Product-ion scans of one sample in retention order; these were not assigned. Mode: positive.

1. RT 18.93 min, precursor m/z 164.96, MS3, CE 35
118.986 19
121.043 4
122.909 32
147.008 100

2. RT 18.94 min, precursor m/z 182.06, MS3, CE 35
136.048 17
165.016 100

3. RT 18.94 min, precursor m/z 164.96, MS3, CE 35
118.859 5
123.022 22
146.993 100

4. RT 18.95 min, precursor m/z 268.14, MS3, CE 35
212.084 100
252.267 4

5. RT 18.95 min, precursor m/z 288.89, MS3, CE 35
117.110 36
153.284 23
168.964 20
189.037 10
195.063 24
198.982 14
200.896 22
203.085 24
224.976 23
229.108 26
241.148 56
247.109 18
253.106 72
271.108 100

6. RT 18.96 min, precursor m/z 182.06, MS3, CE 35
136.079 21
165.028 100

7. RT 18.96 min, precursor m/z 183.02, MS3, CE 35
136.985 18
166.078 100

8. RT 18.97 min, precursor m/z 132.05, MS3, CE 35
85.961 100

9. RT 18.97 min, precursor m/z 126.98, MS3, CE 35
85.009 10
98.850 100

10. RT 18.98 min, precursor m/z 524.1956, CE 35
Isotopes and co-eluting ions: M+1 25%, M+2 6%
165.006 12
182.017 100
324.955 8
344.195 4

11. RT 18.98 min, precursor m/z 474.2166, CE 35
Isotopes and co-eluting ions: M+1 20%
144.835 3
162.917 26
271.101 4
288.694 9
289.313 3
293.747 19
306.691 6
312.062 14
324.900 100
342.887 42
407.763 3
446.766 4
456.251 27
465.012 6

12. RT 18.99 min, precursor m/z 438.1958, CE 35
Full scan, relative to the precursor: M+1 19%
126.983 38
131.957 100
162.924 5
271.084 5
289.049 10
306.819 10
419.916 30
420.652 4

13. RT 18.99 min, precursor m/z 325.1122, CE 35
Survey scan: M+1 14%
126.851 5
144.930 8
162.934 17
229.079 4
241.031 5
246.973 6
252.929 5
259.005 12
268.129 100
269.172 28
271.088 18
288.931 80
306.995 22

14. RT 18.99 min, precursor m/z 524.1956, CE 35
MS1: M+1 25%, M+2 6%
165.008 9
166.081 7
182.007 100
183.048 68
324.992 15
325.991 5
342.923 4
344.013 10
345.210 5
362.316 4
420.289 3
506.489 4
507.529 6
513.468 4

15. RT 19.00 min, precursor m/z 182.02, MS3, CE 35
136.063 18
165.021 100

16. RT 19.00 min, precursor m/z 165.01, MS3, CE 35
118.946 25
123.007 32
146.963 100

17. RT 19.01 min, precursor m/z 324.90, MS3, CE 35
126.875 100
306.853 97

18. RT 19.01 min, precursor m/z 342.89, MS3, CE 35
324.756 100

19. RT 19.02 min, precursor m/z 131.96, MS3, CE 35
86.029 100

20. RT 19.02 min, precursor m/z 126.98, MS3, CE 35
84.933 15
98.943 100

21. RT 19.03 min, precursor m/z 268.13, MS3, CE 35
212.083 100
252.080 7

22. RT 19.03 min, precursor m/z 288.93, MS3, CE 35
135.000 15
144.856 5
152.832 15
169.014 17
173.146 6
185.104 11
223.054 56
241.170 42
243.193 9
253.134 54
271.070 100

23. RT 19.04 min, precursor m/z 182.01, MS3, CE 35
136.122 14
164.958 100

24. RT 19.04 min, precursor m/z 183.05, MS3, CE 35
136.765 6
164.936 6
166.119 100

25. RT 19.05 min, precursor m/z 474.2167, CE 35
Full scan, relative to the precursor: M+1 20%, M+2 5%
144.832 5
162.879 30
258.823 4
288.791 10
293.889 23
306.855 9
311.929 29
324.307 10
324.916 100
342.829 57
456.211 13

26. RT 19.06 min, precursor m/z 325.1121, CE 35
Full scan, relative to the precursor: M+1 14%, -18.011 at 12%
127.031 3
144.900 10
162.944 15
216.978 4
241.104 7
247.061 4
252.944 8
257.896 4
258.844 13
268.203 25
269.249 11
271.045 27
288.951 100
307.069 30

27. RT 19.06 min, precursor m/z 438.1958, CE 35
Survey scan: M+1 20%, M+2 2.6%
126.922 31
132.027 100
145.074 10
162.933 6
271.092 7
287.818 7
288.702 24
306.962 15
356.398 5
377.240 6
392.189 5
419.483 5
420.209 20
428.181 12

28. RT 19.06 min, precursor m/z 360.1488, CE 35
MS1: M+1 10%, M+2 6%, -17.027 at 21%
179.979 3
198.133 4
258.969 4
276.729 5
288.913 10
306.858 8
324.260 15
325.005 100
342.322 38
343.052 63

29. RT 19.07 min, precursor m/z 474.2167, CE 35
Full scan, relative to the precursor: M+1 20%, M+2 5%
162.981 35
181.190 8
290.029 12
293.817 21
295.105 12
313.001 9
324.851 100
325.956 96
342.967 43
343.958 30
421.796 9
449.400 9
457.467 16
462.817 17

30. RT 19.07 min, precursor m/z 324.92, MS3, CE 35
127.057 71
162.878 100
214.518 55

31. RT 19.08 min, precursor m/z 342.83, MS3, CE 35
138.557 47
163.226 100
307.106 33

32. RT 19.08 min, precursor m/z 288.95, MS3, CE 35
144.976 7
162.962 3
181.079 7
186.875 8
197.184 6
200.882 5
203.123 10
211.038 11
215.200 8
227.383 6
242.981 5
247.138 5
253.177 5
271.070 100

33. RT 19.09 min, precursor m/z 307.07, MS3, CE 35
160.745 22
199.039 46
219.136 43
222.862 12
229.072 21
241.078 24
243.314 17
258.725 12
261.143 30
271.256 36
278.386 23
279.250 16
288.649 100
289.356 67

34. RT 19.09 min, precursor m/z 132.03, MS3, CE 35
86.003 100

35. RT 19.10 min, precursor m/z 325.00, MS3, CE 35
96.925 15
126.760 21
138.025 11
163.176 7
258.686 8
288.738 100

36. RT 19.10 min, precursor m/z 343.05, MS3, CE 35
180.628 100

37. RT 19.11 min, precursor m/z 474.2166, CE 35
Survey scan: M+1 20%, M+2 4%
162.820 30
258.769 3
288.313 4
289.012 8
293.971 27
307.023 6
311.802 33
324.375 13
325.013 100
342.940 59
442.008 3
455.335 6
456.116 14

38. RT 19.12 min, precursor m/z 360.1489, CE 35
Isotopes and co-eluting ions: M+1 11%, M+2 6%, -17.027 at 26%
163.018 3
180.082 5
198.071 4
288.741 9
306.810 12
324.337 26
325.042 100
342.338 21
343.019 74

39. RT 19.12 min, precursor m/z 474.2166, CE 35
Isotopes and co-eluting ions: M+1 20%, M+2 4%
162.847 24
163.884 13
312.211 19
313.085 14
324.900 69
326.036 100
343.051 45
344.134 49
393.817 14
428.166 25
454.141 27
457.109 37
463.896 15
466.394 29

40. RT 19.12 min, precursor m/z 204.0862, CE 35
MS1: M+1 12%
83.915 5
95.880 17
113.914 59
125.964 41
126.990 8
138.017 29
143.922 60
144.946 15
149.962 9
156.026 25
162.017 7
168.039 100
186.017 64
187.110 9

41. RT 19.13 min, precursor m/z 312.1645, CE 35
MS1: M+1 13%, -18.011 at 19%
131.992 100
196.919 8
213.203 5
264.086 4
266.160 4
293.228 5
293.933 35
294.745 3
302.206 5
303.104 7

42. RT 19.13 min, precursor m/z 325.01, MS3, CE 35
126.962 30
145.051 26
162.851 100
241.752 84
271.043 87
288.970 50

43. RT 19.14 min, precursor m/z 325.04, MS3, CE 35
258.023 27
276.719 100
289.061 73

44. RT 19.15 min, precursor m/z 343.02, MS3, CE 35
105.096 46
180.707 67
220.262 46
324.408 72
325.185 100

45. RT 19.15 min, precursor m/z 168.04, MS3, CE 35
97.964 18
109.947 69
122.062 10
125.958 86
126.772 16
137.972 7
140.478 3
149.981 100

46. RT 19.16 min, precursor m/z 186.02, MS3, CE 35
126.060 64
127.032 8
144.103 8
150.024 6
156.061 33
168.065 100

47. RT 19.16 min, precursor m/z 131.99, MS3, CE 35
85.988 100
107.103 5

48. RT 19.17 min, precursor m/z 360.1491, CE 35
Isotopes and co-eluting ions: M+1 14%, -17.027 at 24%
179.930 3
197.934 4
258.865 4
288.810 13
306.668 10
324.251 19
324.914 99
342.740 100

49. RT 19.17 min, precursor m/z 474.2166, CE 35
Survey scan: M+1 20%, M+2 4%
162.851 39
293.961 19
295.134 18
311.807 19
324.885 100
325.899 60
343.025 61
343.946 25
425.942 63
430.272 16
457.036 34
462.059 39
465.113 22
466.432 59

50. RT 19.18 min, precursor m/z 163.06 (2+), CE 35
84.910 4
96.912 8
102.808 5
114.937 7
116.954 81
126.932 11
134.885 26
144.854 100

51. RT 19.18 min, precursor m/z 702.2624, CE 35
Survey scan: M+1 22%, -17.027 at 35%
562.888 100
684.584 30

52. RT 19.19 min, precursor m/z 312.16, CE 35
131.956 100
196.997 27
213.030 8
221.070 5
222.028 9
228.157 5
238.223 5
267.213 8
271.049 11
274.018 5
277.025 13
294.080 37
295.093 8
302.721 6

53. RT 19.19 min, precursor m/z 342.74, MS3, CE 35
162.881 17
252.027 23
259.004 27
270.402 12
288.624 65
298.506 49
306.180 14
324.387 100

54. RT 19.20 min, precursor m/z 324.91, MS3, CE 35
99.028 6
126.926 10
162.872 73
241.148 13
271.161 19
288.804 100

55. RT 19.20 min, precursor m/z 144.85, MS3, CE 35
70.776 11
84.792 47
96.942 13
100.857 16
108.802 7
115.050 53
116.805 4
126.931 100

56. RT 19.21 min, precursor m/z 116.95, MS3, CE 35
68.870 37
70.939 13
72.815 15
80.941 6
98.925 100

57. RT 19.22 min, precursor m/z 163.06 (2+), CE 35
96.902 6
102.886 9
114.931 10
116.983 71
126.877 18
134.874 30
144.901 100

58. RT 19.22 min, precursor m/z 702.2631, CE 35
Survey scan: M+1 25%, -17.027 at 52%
290.624 13
521.034 24
559.890 7
580.184 100

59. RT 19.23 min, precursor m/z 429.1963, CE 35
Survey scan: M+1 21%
157.051 6
185.001 18
245.183 100
264.262 6
282.171 8
339.171 5
342.282 19
411.330 17
420.176 5

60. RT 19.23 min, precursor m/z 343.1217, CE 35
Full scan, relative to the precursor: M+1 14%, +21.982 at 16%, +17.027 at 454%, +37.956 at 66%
162.817 10
180.818 5
244.011 7
246.160 7
264.888 8
283.003 8
289.078 9
297.193 4
307.031 17
321.145 4
325.102 100
334.042 6
336.692 11
337.408 5

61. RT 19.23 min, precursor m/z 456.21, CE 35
276.173 5
438.207 100

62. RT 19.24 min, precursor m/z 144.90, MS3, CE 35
71.111 7
82.709 5
83.895 4
84.937 41
98.961 25
108.833 12
115.033 17
126.950 100

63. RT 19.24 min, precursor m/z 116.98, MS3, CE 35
68.955 13
70.623 9
80.849 7
98.883 100

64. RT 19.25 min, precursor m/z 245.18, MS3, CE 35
69.894 11
148.059 100
199.110 32
227.037 72

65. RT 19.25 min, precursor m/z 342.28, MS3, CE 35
195.264 10
213.131 4
245.050 100
324.479 8

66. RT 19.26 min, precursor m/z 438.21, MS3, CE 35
210.232 9
248.117 4
258.188 26
276.122 100
392.323 4
410.247 4
420.234 13

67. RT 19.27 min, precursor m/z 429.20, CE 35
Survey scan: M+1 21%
157.013 5
184.931 23
245.167 100
264.167 5
282.191 13
342.206 13
411.346 20
420.223 4

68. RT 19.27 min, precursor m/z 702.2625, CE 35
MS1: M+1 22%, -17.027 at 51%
311.347 13
450.303 13
492.448 16
540.442 18
548.881 24
569.491 25
570.129 16
586.370 34
594.756 16
603.004 100
604.065 28
607.063 11
683.477 89
684.714 13

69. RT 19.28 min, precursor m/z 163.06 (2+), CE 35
84.954 4
96.916 5
98.868 4
102.792 8
114.840 10
116.890 95
126.911 15
134.906 29
144.843 100

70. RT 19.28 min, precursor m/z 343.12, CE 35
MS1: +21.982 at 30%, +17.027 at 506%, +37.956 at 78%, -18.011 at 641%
197.176 5
236.986 6
244.184 4
245.185 9
255.109 7
275.234 4
289.178 5
297.168 10
299.103 5
315.057 5
324.989 100
326.088 6
330.953 5
337.232 8

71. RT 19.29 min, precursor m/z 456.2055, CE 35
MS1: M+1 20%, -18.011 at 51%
438.265 100

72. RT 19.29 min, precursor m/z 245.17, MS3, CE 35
70.020 18
115.955 20
148.012 100
199.120 21
227.158 55

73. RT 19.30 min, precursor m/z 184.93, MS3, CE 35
115.938 6
126.139 22
157.103 100

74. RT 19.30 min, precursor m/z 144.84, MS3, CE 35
60.753 6
71.058 4
84.932 33
97.023 6
99.040 14
108.938 17
115.095 11
126.380 16
127.010 100

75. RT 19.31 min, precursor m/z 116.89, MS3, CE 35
68.889 16
70.812 23
72.842 6
98.921 100

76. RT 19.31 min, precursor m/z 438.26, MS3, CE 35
210.107 12
248.162 3
258.191 23
276.189 100
410.189 6
420.170 9

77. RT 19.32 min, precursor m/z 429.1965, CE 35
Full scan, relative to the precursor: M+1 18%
157.080 5
185.013 19
245.107 100
264.238 4
282.140 10
342.166 14
411.213 18

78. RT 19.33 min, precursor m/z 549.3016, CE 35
315.285 43
345.202 8
363.277 100
471.467 20
477.363 18
493.376 8
514.407 7
521.220 7
525.374 8
530.184 11
531.298 24
537.705 56
539.399 10
540.065 24

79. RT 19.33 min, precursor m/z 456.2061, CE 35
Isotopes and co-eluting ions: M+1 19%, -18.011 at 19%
276.061 3
438.221 100

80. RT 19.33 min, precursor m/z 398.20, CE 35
194.111 4
195.159 46
380.259 100
381.300 50

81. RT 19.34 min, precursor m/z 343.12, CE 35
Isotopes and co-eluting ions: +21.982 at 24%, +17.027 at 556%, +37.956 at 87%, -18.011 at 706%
179.155 5
244.988 4
245.877 5
253.225 4
271.868 4
305.786 6
307.086 18
315.235 6
325.006 100
326.069 3

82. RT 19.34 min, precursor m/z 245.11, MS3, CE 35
70.031 5
116.262 4
130.022 8
148.010 72
227.044 100

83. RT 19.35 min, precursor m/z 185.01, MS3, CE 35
126.093 4
157.014 100
167.247 10

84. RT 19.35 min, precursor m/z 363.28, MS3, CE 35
96.409 46
129.107 100
187.866 9
345.083 26

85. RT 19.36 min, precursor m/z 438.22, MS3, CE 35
210.200 17
230.115 3
258.116 20
276.153 100
392.210 7
410.182 7
420.232 8

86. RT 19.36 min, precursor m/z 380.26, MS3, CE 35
186.235 8
194.527 15
195.157 48
237.018 12
256.095 17
277.281 7
290.141 21
306.236 100
320.286 16
344.115 11
352.680 7
353.331 49
362.225 19
363.580 8

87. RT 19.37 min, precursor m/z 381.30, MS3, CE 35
166.991 7
191.045 6
195.027 55
222.013 12
237.336 7
238.203 17
256.210 29
291.270 22
327.251 10
333.181 9
335.402 7
345.398 22
353.288 100
363.240 35

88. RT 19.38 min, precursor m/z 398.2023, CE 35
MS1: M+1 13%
167.068 5
194.019 10
195.108 62
380.284 100
381.371 59

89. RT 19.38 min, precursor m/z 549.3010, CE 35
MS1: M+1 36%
226.261 17
235.082 12
297.218 11
315.199 45
363.231 100
446.301 8
471.705 16
477.410 11
488.331 10
513.829 12
530.379 10
531.555 20
537.500 28
539.502 12

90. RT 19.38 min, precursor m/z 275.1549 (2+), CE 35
136.029 25
147.017 7
207.055 19
218.066 9
235.105 46
252.375 6
257.133 6
266.546 39
267.274 9
315.235 100
316.176 7
386.283 95
387.361 13
460.487 5

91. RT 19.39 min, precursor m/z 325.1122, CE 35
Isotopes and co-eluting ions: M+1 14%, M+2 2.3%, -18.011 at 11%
98.037 3
114.939 11
241.733 7
259.853 12
272.169 8
289.918 100
308.293 26

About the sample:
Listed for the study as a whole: food metagenome, blank sample
Acquired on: LTQ-FT (Thermo Fisher Scientific)
Sample: organism: food metagenome; food: Lactic acid bacteria beverages
Data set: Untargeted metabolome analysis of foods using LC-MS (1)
